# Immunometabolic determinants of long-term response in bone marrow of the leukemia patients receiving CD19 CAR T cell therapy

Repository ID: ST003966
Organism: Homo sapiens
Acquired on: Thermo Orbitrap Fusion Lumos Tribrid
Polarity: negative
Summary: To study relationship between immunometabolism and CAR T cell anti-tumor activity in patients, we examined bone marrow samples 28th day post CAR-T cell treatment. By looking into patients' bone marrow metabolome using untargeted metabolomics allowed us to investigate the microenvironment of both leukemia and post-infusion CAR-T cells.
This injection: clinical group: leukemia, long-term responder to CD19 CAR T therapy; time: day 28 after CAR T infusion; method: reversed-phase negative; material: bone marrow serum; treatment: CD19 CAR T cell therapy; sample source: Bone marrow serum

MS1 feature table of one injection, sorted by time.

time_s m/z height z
783 456.8367 7.9e5 -
783 484.7738 6.8e5 -
783 306.9094 6.2e5 -
783 495.7604 5.4e5 -
783 605.7663 4.9e5 -
783 604.7677 4.5e5 -
783 105.9470 4.0e5 -
783 270.8704 3.5e5 -
783 454.8407 3.4e5 -
783 263.9172 2.9e5 -
783 416.7860 2.5e5 -
783 309.9052 2.3e5 -
783 288.8367 2.3e5 -
783 753.6963 2.2e5 -
783 463.7886 2.2e5 -
783 224.8650 1.8e5 -
783 667.6712 1.6e5 -
783 316.8564 1.6e5 -
783 1099.4209 1.5e5 -
784 158.9786 9.0e5 -
784 457.8354 4.7e5 1
784 494.7621 4.5e5 -
784 308.9069 4.3e5 -
784 496.7588 3.4e5 -
784 315.8582 2.7e5 -
784 562.7504 2.4e5 -
786 540.8011 8.9e5 1
786 621.7431 6.7e5 -
786 622.7412 4.6e5 1
786 695.6728 2.5e5 -
786 688.7323 2.2e5 -
786 414.8201 2.0e5 -
786 696.6715 2.0e5 -
786 355.0201 1.9e5 -
786 545.7454 1.8e5 -
786 694.6746 1.8e5 -
786 345.8342 1.1e6 -
786 620.7450 1.0e6 -
786 470.8177 9.4e5 -
786 394.8343 7.8e5 -
786 347.8300 7.8e5 -
786 324.8826 7.2e5 -
786 539.8033 7.0e5 -
786 279.8946 7.0e5 -
786 334.8237 6.4e5 -
786 619.7469 6.2e5 -
786 348.8282 4.1e5 -
786 395.8327 3.5e5 -
786 538.8053 3.4e5 -
786 547.7421 2.9e5 -
786 364.8427 2.8e5 -
786 621.3052 2.6e5 -
786 618.7484 2.3e5 -
786 546.7435 2.2e5 -
786 288.9365 2.2e5 -
786 475.8094 2.2e5 -
786 601.7737 2.2e5 -
786 279.0066 1.6e5 -
786 547.0213 1.6e5 -
786 593.7467 1.6e5 -
787 951.4910 9.0e5 1
787 304.9142 6.3e5 -
787 146.9612 6.2e5 -
787 950.4917 5.5e5 -
787 337.8621 3.9e5 -
787 452.8449 3.7e5 -
787 453.8432 3.6e5 -
787 977.5058 3.4e5 1
787 940.1142 3.0e5 1
787 879.5949 2.9e5 -
787 137.8924 2.8e5 -
787 602.7721 2.4e5 -
787 976.5036 2.3e5 -
787 307.0019 2.2e5 -
787 416.9999 2.0e5 -
787 500.9994 2.0e5 -
787 197.9036 1.8e5 -
787 252.9906 1.8e5 -
787 274.9953 1.8e5 -
787 468.8177 1.7e5 -
787 413.0055 1.6e5 -
787 284.9977 1.6e5 -
787 791.1857 9.3e5 -
787 391.8721 4.4e5 -
787 243.9091 4.4e5 -
787 790.1873 4.3e5 -
787 777.5486 3.5e5 1
787 773.2139 3.5e5 -
787 465.0182 1.9e5 -
787 219.8516 1.7e5 -
787 939.1159 1.7e5 -
787 461.0060 1.7e5 -
787 932.5194 1.7e5 -
787 319.0020 1.6e5 -
787 523.0022 1.6e5 -
787 738.5088 1.5e5 -
788 792.1844 1.0e6 1
788 382.8089 5.8e5 -
788 856.6044 5.4e5 -
788 139.9081 2.9e5 -
